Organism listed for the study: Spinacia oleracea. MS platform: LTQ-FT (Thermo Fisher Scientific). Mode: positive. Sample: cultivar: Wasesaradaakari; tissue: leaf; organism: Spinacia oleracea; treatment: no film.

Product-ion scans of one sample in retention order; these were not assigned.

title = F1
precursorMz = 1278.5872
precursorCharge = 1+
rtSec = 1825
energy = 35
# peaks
1261.728; 100

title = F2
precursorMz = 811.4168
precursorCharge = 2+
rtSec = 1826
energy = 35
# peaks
666.090; 23,
680.050; 76,
680.933; 10,
722.271; 10,
723.011; 13,
736.545; 100,
737.411; 20,
787.799; 9,
788.534; 10,
1065.368; 8,
1164.473; 21,
1165.524; 14,
1221.490; 9,
1222.446; 8

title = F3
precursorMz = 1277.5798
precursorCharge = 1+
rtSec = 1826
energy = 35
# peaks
593.526; 100

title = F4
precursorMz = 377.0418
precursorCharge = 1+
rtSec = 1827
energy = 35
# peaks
308.013; 91,
308.990; 100

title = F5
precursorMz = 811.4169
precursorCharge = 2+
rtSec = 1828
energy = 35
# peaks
666.101; 29,
679.721; 34,
680.436; 63,
722.700; 20,
727.978; 12,
736.273; 41,
736.968; 100,
788.149; 16,
793.218; 11,
1066.433; 10,
1164.448; 18,
1165.492; 21,
1221.520; 10,
1222.547; 11

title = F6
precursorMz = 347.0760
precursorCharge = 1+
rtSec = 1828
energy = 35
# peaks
297.148; 6,
314.050; 28,
317.069; 4,
331.100; 30,
332.078; 100

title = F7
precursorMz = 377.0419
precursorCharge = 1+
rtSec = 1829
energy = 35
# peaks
307.996; 94,
308.979; 100

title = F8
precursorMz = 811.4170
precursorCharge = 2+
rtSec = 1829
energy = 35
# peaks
665.769; 12,
666.506; 16,
679.742; 32,
680.451; 44,
722.620; 21,
736.563; 100,
737.416; 13,
788.137; 19,
793.120; 6,
1065.391; 10,
1164.444; 20,
1165.544; 14,
1221.492; 10,
1222.491; 9

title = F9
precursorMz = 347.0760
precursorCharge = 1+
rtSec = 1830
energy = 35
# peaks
297.184; 7,
314.095; 25,
315.190; 3,
317.050; 5,
331.102; 29,
332.041; 100,
333.075; 3

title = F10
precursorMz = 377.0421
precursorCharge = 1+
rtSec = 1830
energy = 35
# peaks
307.911; 56,
308.961; 100

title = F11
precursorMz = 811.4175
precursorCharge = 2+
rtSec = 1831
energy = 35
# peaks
666.117; 27,
680.080; 77,
681.000; 13,
722.699; 19,
736.623; 100,
737.548; 26,
787.915; 9,
788.555; 11,
1065.409; 9,
1066.431; 7,
1164.445; 20,
1165.462; 21,
1221.435; 10,
1222.487; 11

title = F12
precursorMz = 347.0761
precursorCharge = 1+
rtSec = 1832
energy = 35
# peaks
297.135; 7,
314.020; 28,
315.073; 3,
317.079; 4,
331.126; 35,
332.040; 100,
333.014; 3

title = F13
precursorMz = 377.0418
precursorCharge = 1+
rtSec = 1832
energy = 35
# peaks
307.992; 44,
309.078; 100

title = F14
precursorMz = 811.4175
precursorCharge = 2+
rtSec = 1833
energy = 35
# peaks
666.077; 21,
679.993; 62,
680.877; 13,
722.572; 18,
727.655; 7,
736.560; 100,
737.417; 14,
787.991; 19,
793.187; 8,
1065.405; 9,
1164.394; 19,
1165.474; 14,
1221.448; 10,
1222.471; 8

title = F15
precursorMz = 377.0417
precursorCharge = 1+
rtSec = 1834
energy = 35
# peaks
307.955; 45,
308.962; 100

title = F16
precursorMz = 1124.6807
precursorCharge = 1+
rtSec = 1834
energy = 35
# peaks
863.384; 5,
864.455; 3,
948.517; 2,
994.584; 9,
995.535; 7,
1037.480; 5,
1038.528; 6,
1065.546; 95,
1066.553; 100,
1067.585; 5,
1095.541; 3,
1096.583; 3,
1105.601; 22,
1106.574; 26

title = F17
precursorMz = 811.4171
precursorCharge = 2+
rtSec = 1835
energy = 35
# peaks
666.077; 24,
680.018; 63,
680.927; 14,
723.033; 12,
736.542; 100,
737.396; 21,
787.828; 7,
788.458; 12,
793.577; 8,
1065.430; 11,
1164.432; 20,
1165.479; 14,
1221.493; 10,
1222.491; 9

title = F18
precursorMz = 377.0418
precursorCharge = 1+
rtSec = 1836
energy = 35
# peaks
307.933; 92,
309.019; 100

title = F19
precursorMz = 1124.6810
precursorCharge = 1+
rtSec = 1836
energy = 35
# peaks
864.495; 3,
899.566; 3,
949.653; 3,
994.459; 3,
995.565; 8,
1037.702; 3,
1038.636; 5,
1065.587; 39,
1066.569; 100,
1067.593; 6,
1096.659; 4,
1105.541; 8,
1106.610; 28,
1107.546; 2

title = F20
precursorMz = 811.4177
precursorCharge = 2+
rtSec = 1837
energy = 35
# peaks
666.027; 21,
680.025; 65,
680.791; 10,
722.608; 20,
727.690; 6,
736.533; 100,
737.439; 23,
787.800; 9,
788.515; 10,
1065.355; 10,
1164.422; 21,
1165.494; 16,
1221.503; 10,
1222.507; 9

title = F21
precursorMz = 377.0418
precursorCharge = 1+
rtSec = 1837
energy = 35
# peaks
307.993; 64,
308.957; 100

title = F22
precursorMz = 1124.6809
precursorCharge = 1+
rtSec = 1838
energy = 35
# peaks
863.441; 3,
864.512; 4,
949.620; 3,
994.691; 4,
995.543; 9,
1037.452; 3,
1038.510; 7,
1065.590; 43,
1066.586; 100,
1067.560; 8,
1096.628; 3,
1105.720; 13,
1106.631; 24,
1107.561; 2

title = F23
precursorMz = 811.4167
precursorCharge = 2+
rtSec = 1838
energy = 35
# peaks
666.182; 26,
679.780; 27,
680.467; 56,
722.615; 19,
727.911; 8,
736.654; 100,
737.521; 22,
788.193; 17,
793.075; 7,
1065.408; 8,
1164.492; 17,
1165.524; 20,
1221.557; 8,
1222.504; 12

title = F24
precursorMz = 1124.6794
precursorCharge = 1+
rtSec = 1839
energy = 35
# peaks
864.380; 4,
949.572; 3,
995.607; 10,
1038.535; 8,
1065.902; 33,
1066.617; 100,
1067.634; 10,
1096.366; 3,
1105.753; 5,
1106.582; 30

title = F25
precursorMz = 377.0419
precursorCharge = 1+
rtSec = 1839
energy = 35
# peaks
307.991; 68,
308.982; 100

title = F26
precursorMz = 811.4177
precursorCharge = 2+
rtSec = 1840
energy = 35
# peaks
665.773; 10,
666.523; 14,
680.044; 68,
680.937; 10,
723.012; 16,
736.582; 100,
737.529; 17,
787.827; 9,
788.521; 13,
1065.392; 9,
1164.428; 19,
1165.449; 17,
1221.427; 10,
1222.541; 9

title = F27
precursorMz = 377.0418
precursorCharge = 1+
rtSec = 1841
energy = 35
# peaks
307.931; 65,
308.963; 100

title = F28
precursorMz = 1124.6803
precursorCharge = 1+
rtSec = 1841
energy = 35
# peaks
863.387; 3,
864.497; 4,
949.517; 2,
994.467; 8,
995.521; 9,
1037.520; 4,
1038.572; 7,
1065.562; 70,
1066.546; 100,
1067.503; 5,
1095.595; 2,
1096.641; 3,
1105.576; 16,
1106.566; 29

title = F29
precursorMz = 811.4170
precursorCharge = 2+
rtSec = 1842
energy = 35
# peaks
665.731; 9,
666.418; 17,
680.091; 67,
680.921; 22,
722.716; 19,
736.681; 100,
737.456; 21,
788.594; 13,
793.527; 10,
1066.383; 7,
1164.482; 14,
1165.532; 17,
1166.522; 8,
1222.487; 12

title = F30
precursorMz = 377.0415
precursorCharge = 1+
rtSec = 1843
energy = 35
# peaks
308.006; 73,
309.047; 100

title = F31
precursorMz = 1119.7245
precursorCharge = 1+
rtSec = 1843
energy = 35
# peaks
449.545; 100,
615.390; 22,
669.507; 28,
787.412; 35,
796.201; 33,
1078.671; 26

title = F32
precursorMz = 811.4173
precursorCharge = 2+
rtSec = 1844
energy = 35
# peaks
666.043; 21,
679.800; 38,
680.517; 42,
722.650; 17,
736.552; 100,
737.416; 23,
787.737; 8,
788.510; 9,
1065.368; 8,
1066.418; 7,
1164.480; 22,
1165.478; 15,
1221.500; 12,
1222.546; 9

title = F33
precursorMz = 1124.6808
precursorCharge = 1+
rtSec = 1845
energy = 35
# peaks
863.376; 3,
864.438; 3,
994.542; 5,
995.555; 8,
1037.759; 4,
1038.607; 5,
1065.620; 59,
1066.609; 100,
1067.568; 7,
1096.605; 3,
1105.576; 12,
1106.572; 25,
1107.646; 2

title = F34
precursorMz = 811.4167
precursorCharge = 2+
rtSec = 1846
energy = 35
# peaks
665.758; 14,
666.485; 20,
679.741; 41,
680.438; 62,
722.666; 25,
736.302; 62,
736.928; 100,
788.130; 27,
1065.432; 13,
1066.402; 9,
1164.452; 26,
1165.454; 24,
1221.517; 15,
1222.525; 13

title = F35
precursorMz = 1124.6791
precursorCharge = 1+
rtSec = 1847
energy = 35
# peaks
863.622; 3,
864.595; 3,
949.651; 2,
994.547; 4,
995.573; 8,
1037.510; 4,
1038.564; 6,
1065.500; 47,
1066.551; 100,
1067.546; 5,
1095.688; 2,
1096.559; 2,
1105.509; 11,
1106.514; 25

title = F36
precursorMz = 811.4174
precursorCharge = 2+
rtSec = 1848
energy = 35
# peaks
666.142; 22,
680.083; 73,
681.000; 12,
723.033; 13,
736.594; 100,
737.567; 20,
788.524; 10,
793.118; 9,
1065.427; 11,
1066.446; 7,
1164.492; 19,
1165.466; 15,
1221.526; 9,
1222.563; 10

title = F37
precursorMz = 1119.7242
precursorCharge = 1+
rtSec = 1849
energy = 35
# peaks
445.239; 67,
597.337; 39,
616.622; 100,
683.595; 21,
787.130; 25,
1075.211; 59

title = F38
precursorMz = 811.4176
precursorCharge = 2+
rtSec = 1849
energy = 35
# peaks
666.071; 26,
680.055; 65,
680.904; 14,
722.616; 20,
727.683; 7,
736.609; 100,
737.450; 17,
788.493; 13,
793.131; 8,
1065.451; 9,
1164.473; 19,
1165.491; 14,
1221.492; 11,
1222.480; 8

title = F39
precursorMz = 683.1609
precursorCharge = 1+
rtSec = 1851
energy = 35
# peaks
269.144; 3,
323.010; 6,
328.119; 3,
331.094; 2,
346.213; 3,
361.097; 100

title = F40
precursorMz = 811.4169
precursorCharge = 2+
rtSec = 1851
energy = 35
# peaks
666.473; 22,
680.151; 76,
680.987; 19,
722.716; 23,
727.782; 9,
736.256; 37,
736.934; 100,
788.388; 21,
793.526; 10,
1065.387; 9,
1164.475; 21,
1165.450; 21,
1221.589; 10,
1222.496; 13

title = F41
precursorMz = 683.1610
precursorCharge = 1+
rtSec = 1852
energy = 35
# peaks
269.125; 2,
323.130; 5,
328.020; 3,
331.124; 2,
345.111; 2,
346.184; 3,
361.102; 100

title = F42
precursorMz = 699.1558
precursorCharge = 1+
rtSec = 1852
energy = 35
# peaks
260.113; 11,
289.007; 2,
299.140; 3,
314.170; 5,
331.109; 7,
332.224; 4,
347.089; 100,
353.074; 8

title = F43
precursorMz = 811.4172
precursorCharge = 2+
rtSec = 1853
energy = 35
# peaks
666.092; 24,
679.749; 31,
680.483; 57,
722.605; 18,
736.588; 100,
737.453; 20,
788.088; 15,
793.051; 7,
794.020; 7,
1065.444; 9,
1164.475; 20,
1165.531; 16,
1221.539; 10,
1222.524; 8

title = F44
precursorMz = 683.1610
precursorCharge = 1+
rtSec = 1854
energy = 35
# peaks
269.093; 2,
323.114; 5,
328.162; 3,
346.168; 3,
361.075; 100

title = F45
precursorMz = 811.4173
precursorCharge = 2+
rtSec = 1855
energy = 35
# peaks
666.054; 31,
680.007; 100,
680.999; 15,
722.567; 26,
736.225; 77,
736.936; 91,
788.108; 21,
793.500; 12,
1065.460; 13,
1066.488; 8,
1164.460; 27,
1165.485; 21,
1221.484; 16,
1222.537; 12

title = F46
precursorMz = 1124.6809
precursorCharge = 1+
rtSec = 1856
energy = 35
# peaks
863.454; 3,
864.454; 4,
949.598; 2,
994.518; 4,
995.560; 9,
1037.699; 3,
1038.555; 5,
1065.528; 42,
1066.564; 100,
1067.501; 5,
1096.592; 4,
1105.554; 10,
1106.577; 27

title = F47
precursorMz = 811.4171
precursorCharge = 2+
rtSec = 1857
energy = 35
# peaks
665.874; 16,
666.605; 15,
680.036; 70,
680.841; 12,
722.372; 12,
723.058; 11,
736.522; 100,
737.460; 17,
787.791; 9,
788.518; 12,
1065.402; 9,
1164.415; 21,
1165.438; 15,
1221.525; 9

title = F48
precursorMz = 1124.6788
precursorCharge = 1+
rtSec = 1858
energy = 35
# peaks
863.532; 3,
864.482; 4,
899.484; 2,
949.616; 2,
994.520; 8,
995.502; 9,
1037.525; 5,
1038.546; 6,
1065.550; 83,
1066.557; 100,
1067.500; 5,
1096.625; 3,
1105.586; 19,
1106.601; 27

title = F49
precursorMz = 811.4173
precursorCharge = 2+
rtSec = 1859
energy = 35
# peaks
666.088; 21,
679.775; 28,
680.411; 49,
722.650; 18,
736.625; 100,
737.429; 20,
787.746; 8,
788.532; 14,
793.194; 8,
1065.371; 8,
1164.415; 21,
1165.432; 16,
1221.563; 11,
1222.533; 10

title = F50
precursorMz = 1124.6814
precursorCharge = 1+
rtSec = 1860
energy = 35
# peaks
863.541; 3,
864.552; 4,
898.407; 2,
994.582; 7,
995.565; 8,
1037.544; 4,
1038.590; 6,
1065.547; 76,
1066.557; 100,
1067.559; 5,
1095.653; 3,
1096.544; 3,
1105.605; 18,
1106.593; 25

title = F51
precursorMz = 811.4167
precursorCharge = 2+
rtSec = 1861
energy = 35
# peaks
666.167; 30,
680.084; 85,
680.944; 25,
722.307; 13,
722.911; 14,
736.356; 54,
737.030; 100,
788.426; 20,
793.365; 14,
1066.469; 9,
1164.398; 19,
1165.457; 25,
1221.520; 11,
1222.519; 14

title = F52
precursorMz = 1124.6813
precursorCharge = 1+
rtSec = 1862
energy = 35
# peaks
864.420; 4,
899.404; 3,
994.522; 4,
995.559; 8,
1037.518; 2,
1038.552; 7,
1065.582; 33,
1066.559; 100,
1067.656; 6,
1096.523; 4,
1105.672; 9,
1106.603; 25

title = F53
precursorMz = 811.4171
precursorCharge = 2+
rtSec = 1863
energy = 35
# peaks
666.093; 19,
679.794; 39,
680.452; 40,
722.322; 9,
723.005; 11,
727.865; 8,
736.593; 100,
737.436; 17,
788.057; 17,
793.503; 8,
1065.438; 9,
1164.445; 19,
1165.442; 14,
1221.563; 11

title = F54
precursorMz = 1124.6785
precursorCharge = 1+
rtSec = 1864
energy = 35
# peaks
863.428; 2,
864.484; 4,
898.511; 3,
994.583; 4,
995.520; 10,
1037.540; 4,
1038.596; 6,
1065.519; 67,
1066.530; 100,
1067.666; 6,
1095.561; 2,
1096.648; 3,
1105.555; 15,
1106.582; 27

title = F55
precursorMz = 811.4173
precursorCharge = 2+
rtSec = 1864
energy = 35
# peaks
666.076; 23,
679.728; 35,
680.424; 48,
722.592; 19,
727.917; 9,
736.516; 100,
737.400; 20,
788.071; 15,
793.523; 7,
1065.369; 12,
1164.500; 16,
1165.465; 15,
1221.350; 9,
1222.480; 9

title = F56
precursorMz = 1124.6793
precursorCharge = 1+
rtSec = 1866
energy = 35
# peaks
863.667; 3,
864.544; 3,
994.523; 6,
995.486; 8,
1037.487; 3,
1038.540; 6,
1065.552; 64,
1066.539; 100,
1067.667; 4,
1096.561; 4,
1105.578; 13,
1106.552; 27

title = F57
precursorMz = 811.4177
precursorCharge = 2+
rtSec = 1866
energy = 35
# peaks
665.810; 13,
666.457; 13,
680.064; 72,
680.989; 9,
722.614; 19,
736.568; 100,
737.492; 17,
788.043; 16,
793.325; 10,
1065.428; 10,
1164.437; 20,
1165.443; 16,
1221.465; 10,
1222.498; 8

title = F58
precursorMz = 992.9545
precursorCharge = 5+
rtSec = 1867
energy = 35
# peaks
700.411; 39,
764.504; 65,
821.048; 39,
911.605; 39,
934.390; 32,
944.421; 55,
1048.202; 75,
1064.735; 38,
1104.737; 100,
1107.320; 62,
1207.237; 33,
1273.814; 43,
1376.131; 45,
1376.829; 37

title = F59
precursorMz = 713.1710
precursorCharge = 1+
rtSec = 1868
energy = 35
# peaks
260.060; 4,
303.120; 2,
328.085; 5,
331.121; 3,
345.087; 3,
346.085; 4,
353.113; 7,
361.057; 100

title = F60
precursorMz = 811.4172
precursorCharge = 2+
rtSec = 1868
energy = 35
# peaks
666.045; 30,
679.718; 44,
680.418; 59,
722.366; 12,
723.060; 14,
736.263; 62,
737.071; 100,
788.090; 16,
793.074; 10,
1065.464; 13,
1164.453; 27,
1165.446; 20,
1221.528; 12,
1222.511; 11
